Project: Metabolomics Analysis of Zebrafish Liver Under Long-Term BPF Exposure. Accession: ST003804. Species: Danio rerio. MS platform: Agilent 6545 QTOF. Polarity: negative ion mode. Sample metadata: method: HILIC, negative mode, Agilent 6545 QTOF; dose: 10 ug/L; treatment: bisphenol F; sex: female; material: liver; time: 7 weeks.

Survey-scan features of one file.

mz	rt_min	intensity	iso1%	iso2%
808.1	6.34	2.8e3	29	-
298.0	6.34	1.3e3	-	-
116.9	6.34	6.5e2	-	-
404.1	6.34	5.7e2	-	-
195.1	6.38	5.6e3	7	-
270.1	6.38	1.2e3	-	-
154.1	6.39	8.5e3	8	-
300.1	6.41	9.9e2	-	-
365.1	6.43	9.0e2	-	-
145.1	6.44	7.6e4	5	-
291.1	6.44	3.4e3	11	-
313.1	6.44	1.5e3	-	-
128.0	6.44	6.1e2	-	-
127.1	6.46	2.2e3	-	-
143.0	6.48	7.7e2	-	-
205.0	6.51	3.2e3	-	-
267.0	6.51	5.1e2	-	-
277.1	6.53	5.9e2	-	-
131.0	6.54	5.9e3	6	-
319.0	6.54	9.2e2	-	-
113.0	6.54	7.0e2	-	-
337.1	6.56	1.3e3	-	-
255.2	6.56	8.3e2	-	-
487.2	6.58	2.2e3	-	-
473.2	6.58	1.3e3	-	-
129.0	6.58	1.3e3	-	-
83.0	6.58	5.5e2	-	-
173.0	6.59	1.0e3	-	-
179.1	6.59	1.0e3	-	-
496.2	6.59	8.3e2	-	-
161.0	6.61	3.7e3	7	-
191.0	6.61	2.6e3	-	-
147.0	6.61	1.8e3	-	-
341.1	6.61	1.5e3	-	-
209.0	6.61	1.2e3	-	-
664.1	6.63	2.6e3	23	-
104.0	6.63	1.5e3	-	-
286.1	6.63	9.4e2	-	-
533.1	6.63	6.9e2	-	-
488.2	6.63	5.4e2	-	-
688.2	6.66	1.5e3	-	-
173.0	6.66	7.5e2	-	-
175.0	6.66	4.9e2	-	-
236.0	6.68	3.0e3	-	-
453.1	6.68	1.2e3	-	-
693.1	6.68	6.5e2	-	-
324.1	6.68	4.6e2	-	-
346.1	6.69	2.2e4	9	-
458.0	6.69	1.2e3	-	-
189.0	6.69	7.4e2	-	-
111.0	6.71	8.4e3	-	-
79.0	6.71	4.4e3	-	-
653.1	6.71	1.8e3	-	-
223.0	6.71	7.2e2	-	-
418.1	6.73	1.8e3	-	-
306.1	6.76	9.9e4	7	3
613.2	6.76	1.7e3	23	-
272.1	6.76	6.3e2	-	-
152.5	6.78	7.0e2	-	-
258.0	6.78	5.8e2	-	-
146.0	6.82	4.1e4	4	1
102.1	6.82	1.8e3	-	-
128.0	6.82	1.1e3	-	-
382.6	6.82	7.0e2	-	-
766.1	6.82	5.1e2	-	-
662.1	6.84	9.5e3	19	-
488.2	6.84	2.6e3	21	-
293.1	6.84	4.6e2	-	-
540.1	6.86	2.4e3	18	-
131.1	6.86	1.9e3	-	-
221.1	6.86	4.7e2	-	-
214.1	6.87	2.8e3	-	-
321.1	6.87	5.5e2	-	-
225.1	6.89	2.1e3	-	-
474.1	6.92	8.4e2	-	-
204.1	6.92	5.3e2	-	-
174.0	6.94	5.0e3	-	-
252.0	6.94	2.0e3	-	-
194.9	6.94	5.3e2	-	-
203.1	6.94	5.0e2	-	-
213.1	6.96	4.7e2	-	-
115.1	6.99	4.6e2	-	-
132.0	7.01	3.5e4	4	1
88.0	7.01	1.8e3	-	-
124.0	7.04	1.2e3	-	-
244.1	7.06	3.7e4	5	-
97.0	7.06	3.0e4	-	-
182.1	7.06	8.5e3	5	-
79.0	7.06	4.8e3	-	-
96.0	7.06	3.3e3	-	-
123.0	7.06	2.8e3	-	-
228.1	7.06	2.5e3	-	-
167.0	7.06	1.7e3	-	-
168.0	7.06	1.5e3	-	-
280.0	7.06	1.1e3	-	-
168.0	7.06	1.1e3	-	-
548.2	7.06	9.5e2	-	-
427.1	7.06	8.0e2	-	-
731.3	7.06	5.7e2	-	-
365.1	7.06	5.1e2	-	-
103.0	7.07	6.8e2	-	-
152.0	7.07	6.8e2	-	-
117.0	7.12	4.6e3	-	-
154.1	7.12	1.5e3	-	-
134.0	7.12	8.6e2	-	-
209.0	7.16	7.1e2	-	-
269.1	7.16	6.2e2	-	-
171.0	7.17	4.8e3	-	-
147.0	7.21	2.4e3	-	-
558.1	7.22	5.9e3	18	-
323.0	7.22	4.2e3	-	-
827.2	7.24	4.9e2	-	-
145.0	7.26	5.7e3	-	-
101.0	7.26	1.8e3	-	-
91.0	7.26	1.7e3	-	-
171.0	7.29	1.3e3	-	-
549.2	7.29	5.7e2	-	-
189.1	7.29	4.9e2	-	-
487.1	7.31	6.3e2	-	-
606.1	7.36	2.0e4	14	4
190.0	7.36	1.5e3	-	-
172.0	7.36	9.1e2	-	-
210.0	7.39	2.6e3	-	-
426.0	7.41	1.1e4	9	-
425.1	7.41	1.0e3	-	-
347.0	7.42	1.9e4	9	2
161.0	7.42	3.8e3	8	-
443.1	7.42	1.0e3	-	-
179.1	7.42	8.8e2	-	-
851.2	7.42	6.7e2	-	-
503.2	7.44	1.3e4	17	4
341.1	7.44	6.1e3	13	-
383.1	7.44	7.8e2	-	-
91.0	7.45	1.7e3	-	-
601.1	7.50	8.2e2	-	-
229.0	7.52	7.1e2	-	-
699.1	7.52	5.2e2	-	-
327.0	7.55	5.4e2	-	-
194.9	7.57	2.7e3	-	-
292.9	7.57	2.5e3	-	-
140.0	7.57	7.9e2	-	-
176.9	7.57	6.8e2	-	-
97.0	7.59	1.4e4	-	-
79.0	7.59	3.7e3	-	-
196.9	7.59	1.0e3	-	-
231.0	7.59	8.3e2	-	-
390.9	7.59	5.7e2	-	-
89.0	7.59	4.7e2	-	-
133.0	7.60	4.0e4	3	14
115.0	7.60	2.2e3	-	-
91.0	7.60	1.7e3	-	-
305.0	7.62	1.0e3	-	-
207.0	7.64	6.5e3	7	-
84.0	7.64	5.7e3	-	-
153.0	7.64	2.9e3	-	-
196.0	7.64	1.8e3	-	-
322.0	7.64	5.4e2	-	-
404.0	7.64	4.8e2	-	-
357.0	7.69	1.5e3	-	-
259.0	7.70	2.1e3	-	-
763.2	7.72	4.9e2	-	-
445.1	7.80	5.1e2	-	-
289.0	7.82	1.5e3	-	-
565.1	7.85	2.9e4	11	3
665.2	7.89	8.8e3	24	6
403.0	7.92	7.4e2	-	-
151.0	7.94	5.5e2	-	-
169.0	7.95	2.6e4	3	3
362.1	7.97	1.6e3	-	-
506.0	8.00	1.2e4	11	3
528.0	8.00	5.5e2	-	-
185.0	8.02	6.9e2	-	-
149.0	8.04	6.3e2	-	-
554.1	8.05	4.7e2	-	-
91.0	8.08	1.6e3	-	-
519.1	8.08	6.8e2	-	-
357.0	8.10	5.6e3	6	-
259.0	8.10	5.6e3	8	-
139.0	8.13	2.5e3	-	-
173.0	8.18	1.0e3	-	-
351.1	8.20	1.4e3	-	-
283.0	8.20	7.4e2	-	-
80.0	8.20	6.7e2	-	-
174.9	8.22	1.4e3	-	-
196.9	8.23	9.3e2	-	-
97.0	8.25	2.4e4	-	-
194.9	8.25	1.3e4	-	-
99.0	8.25	1.0e3	-	-
264.9	8.27	3.0e3	-	-
371.5	8.27	1.5e3	-	-
744.1	8.27	1.2e3	27	-
176.9	8.27	4.6e2	-	-
167.0	8.28	3.4e3	-	-
79.0	8.28	1.6e3	-	-
91.0	8.30	1.5e3	-	-
252.9	8.30	7.2e2	-	-
89.0	8.32	2.2e3	-	-
270.9	8.32	9.1e2	-	-
588.1	8.32	7.4e2	-	-
245.0	8.32	6.9e2	-	-
